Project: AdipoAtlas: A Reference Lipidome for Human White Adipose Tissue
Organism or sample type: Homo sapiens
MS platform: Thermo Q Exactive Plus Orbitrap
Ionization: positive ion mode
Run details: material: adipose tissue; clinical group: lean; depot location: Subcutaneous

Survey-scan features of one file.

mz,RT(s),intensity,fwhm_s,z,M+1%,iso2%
146.980,1941,5.2e6,13,-,-,-
101.080,1941,5.4e5,19,-,-,-
103.956,1942,1.3e6,7,-,-,-
118.065,1942,2.0e6,13,-,-,-
121.966,1943,7.7e5,9,-,-,-
171.149,1943,5.4e5,13,-,-,-
214.084,1946,5.9e5,9,-,-,-
105.954,1948,6.0e5,12,-,-,-
216.085,1948,4.1e6,24,-,-,-
118.065,1948,2.1e6,8,-,-,-
103.956,1948,1.3e6,6,-,-,-
100.076,1949,5.1e6,2,-,-,-
121.966,1950,7.7e5,5,-,-,-
100.076,1950,5.4e6,6,-,-,-
146.980,1950,5.1e6,6,-,-,-
210.058,1953,7.1e5,42,-,-,-
158.027,1954,5.8e6,4,-,-,-
149.023,1954,5.4e5,16,-,-,-
226.951,1955,5.6e5,6,-,-,-
118.065,1956,2.0e6,5,-,-,-
103.956,1956,1.4e6,8,-,-,-
214.085,1956,7.0e5,14,-,-,-
158.027,1957,5.9e6,5,-,-,-
105.954,1957,6.1e5,6,-,-,-
146.980,1958,5.1e6,7,-,-,-
121.966,1958,8.0e5,11,1,4,-
171.149,1958,5.4e5,5,-,-,-
100.076,1958,5.8e6,8,-,-,-
214.095,1959,5.3e5,20,1,10,-
167.013,1960,1.2e6,70,-,-,-
103.956,1962,1.4e6,4,-,-,-
171.149,1962,5.6e5,9,-,-,-
100.076,1963,5.4e6,2,-,-,-
146.980,1963,5.1e6,16,-,-,-
214.084,1963,6.7e5,10,-,-,-
226.951,1964,5.2e5,5,-,-,-
100.076,1965,5.3e6,3,-,-,-
214.095,1965,5.8e5,15,-,-,-
103.956,1966,1.3e6,5,-,-,-
145.986,1966,5.2e5,31,-,-,-
105.954,1967,5.9e5,3,-,-,-
100.076,1968,5.6e6,5,-,-,-
214.084,1968,6.7e5,8,-,-,-
171.149,1969,5.2e5,3,-,-,-
141.000,1969,2.4e6,4,-,-,-
103.956,1969,1.4e6,2,-,-,-
288.922,1970,7.8e5,47,-,-,-
105.954,1970,5.9e5,12,-,-,-
226.951,1970,5.4e5,7,-,-,-
118.065,1972,1.9e6,2,-,-,-
100.076,1974,5.4e6,3,-,-,-
118.065,1974,2.0e6,4,-,-,-
145.986,1974,5.3e5,20,-,-,-
103.956,1975,1.3e6,7,-,-,-
114.092,1977,8.2e5,23,-,-,-
158.027,1978,6.0e6,3,1,6,-
214.084,1978,6.0e5,12,-,-,-
141.000,1979,2.3e6,10,-,-,-
103.956,1979,1.3e6,6,-,-,-
121.966,1979,7.5e5,10,-,-,-
171.149,1980,5.7e5,10,-,-,-
158.027,1982,5.9e6,7,-,-,-
121.966,1982,6.7e5,2,-,-,-
105.954,1982,5.6e5,3,-,-,-
100.076,1983,5.4e6,4,1,9,-
288.922,1983,7.4e5,5,-,-,-
214.085,1984,5.8e5,16,-,-,-
149.023,1984,5.0e5,3,-,-,-
217.089,1985,5.2e5,96,1,6,-
100.076,1986,5.0e6,5,-,-,-
118.065,1986,2.1e6,31,-,-,-
103.956,1986,1.4e6,4,-,-,-
214.084,1986,7.1e5,15,-,-,-
149.023,1986,5.7e5,5,-,-,-
121.966,1987,7.3e5,8,-,-,-
141.000,1988,2.4e6,6,-,-,-
171.149,1988,5.1e5,7,-,-,-
100.076,1989,5.5e6,4,1,9,-
288.922,1989,7.5e5,39,-,-,-
149.023,1991,5.4e5,3,-,-,-
103.956,1992,1.3e6,5,-,-,-
214.095,1993,5.4e5,13,1,11,-
105.954,1993,5.7e5,9,-,-,-
145.986,1993,5.0e5,6,-,-,-
149.023,1995,6.0e5,4,-,-,-
171.149,1995,5.2e5,8,-,-,-
100.076,1996,5.6e6,7,-,-,-
226.951,1996,5.5e5,16,-,-,-
100.076,1997,5.4e6,4,1,9,-
149.023,1997,5.4e5,5,-,-,-
146.980,1997,5.1e6,2,-,-,-
226.951,1997,5.4e5,9,-,-,-
210.058,1998,6.7e5,19,-,-,-
100.076,1999,5.7e6,8,1,9,-
114.092,1999,8.2e5,25,-,-,-
214.095,1999,5.6e5,9,-,-,-
103.956,2000,1.3e6,4,-,-,-
214.084,2000,6.2e5,12,-,-,-
146.980,2002,5.1e6,6,-,-,-
171.149,2003,5.1e5,8,-,-,-
